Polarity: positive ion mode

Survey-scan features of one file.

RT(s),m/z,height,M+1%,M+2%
885,114.019,9.1e0,-,-
886,541.193,3.4e1,-,-
886,241.887,3.1e1,-,-
886,648.642,1.3e1,-,-
886,427.311,9.9e0,-,-
886,592.584,1.9e1,-,-
887,484.488,1.1e1,-,-
887,523.483,9.1e0,-,-
887,448.256,4.9e1,-,-
887,115.963,3.1e1,-,-
887,524.520,2.1e1,-,-
887,483.263,1.7e1,-,-
887,637.296,1.7e1,-,-
887,258.915,8.1e0,-,-
888,161.974,1.1e1,-,-
888,291.611,8.1e0,-,-
888,621.615,7.1e0,-,-
888,101.073,3.1e1,-,-
888,538.526,2.3e1,-,-
888,632.604,1.9e1,-,-
888,578.182,1.2e1,-,-
888,641.112,1.0e1,-,-
888,149.020,9.5e0,-,-
888,593.591,9.2e0,-,-
888,645.625,9.1e0,-,-
888,154.992,8.1e0,-,-
889,142.988,2.6e1,-,-
889,632.626,1.7e1,-,-
889,568.576,1.6e1,-,-
889,500.504,1.2e1,-,-
889,146.982,1.0e1,-,-
889,178.999,7.1e0,-,-
889,588.543,1.4e1,-,-
889,188.976,8.1e0,-,-
889,101.965,6.2e0,-,-
890,594.594,2.1e1,-,-
890,564.541,1.9e1,-,-
890,533.502,1.1e1,-,-
890,581.551,8.4e0,-,-
890,602.556,1.6e1,-,-
890,483.274,1.5e1,-,-
890,514.520,9.1e0,-,-
891,498.484,2.2e1,-,-
891,637.638,1.0e1,-,-
891,520.482,2.3e1,-,-
891,578.202,1.0e1,-,-
891,545.482,8.1e0,-,-
892,223.988,4.4e1,-,-
892,552.546,2.7e1,-,-
892,586.527,1.5e1,-,-
892,631.604,1.0e1,-,-
892,606.599,2.1e1,-,-
892,285.914,1.4e1,-,-
892,183.958,8.1e0,-,-
892,126.962,7.1e0,-,-
893,505.252,3.2e1,-,-
893,538.532,2.9e1,-,-
893,466.265,2.1e1,-,-
893,639.125,1.7e1,-,-
893,117.955,1.2e1,-,-
893,158.960,1.1e1,-,-
893,604.568,2.5e1,-,-
893,506.468,2.4e1,-,-
893,580.581,2.2e1,-,-
893,577.553,1.7e1,-,-
893,600.532,1.0e1,-,-
894,578.566,2.5e1,-,-
894,536.520,2.4e1,-,-
894,644.614,2.0e1,-,-
894,624.633,1.5e1,-,-
894,149.020,1.0e1,-,-
894,401.286,1.0e1,-,-
894,498.500,2.2e1,-,-
894,101.011,2.1e1,-,-
894,518.469,1.7e1,-,-
894,636.623,1.7e1,-,-
894,609.619,1.5e1,-,-
894,338.342,1.5e1,-,-
894,140.465,8.1e0,-,-
895,540.548,2.9e1,-,-
895,496.474,2.5e1,-,-
895,103.954,9.1e0,-,-
895,153.125,9.1e0,-,-
896,245.885,4.4e1,-,-
896,114.013,1.7e1,-,-
896,302.897,1.1e1,-,-
896,442.438,9.1e0,-,-
896,438.380,8.8e0,-,-
896,605.580,1.5e1,-,-
896,672.634,1.3e1,-,-
896,523.497,1.3e1,-,-
896,101.963,9.8e0,-,-
897,182.195,1.5e1,-,-
897,314.279,1.0e1,-,-
897,675.657,8.1e0,-,-
897,149.027,7.1e0,-,-
897,634.628,2.1e1,-,-
897,183.963,1.4e1,-,-
897,607.611,1.4e1,-,-
897,500.506,9.4e0,-,-
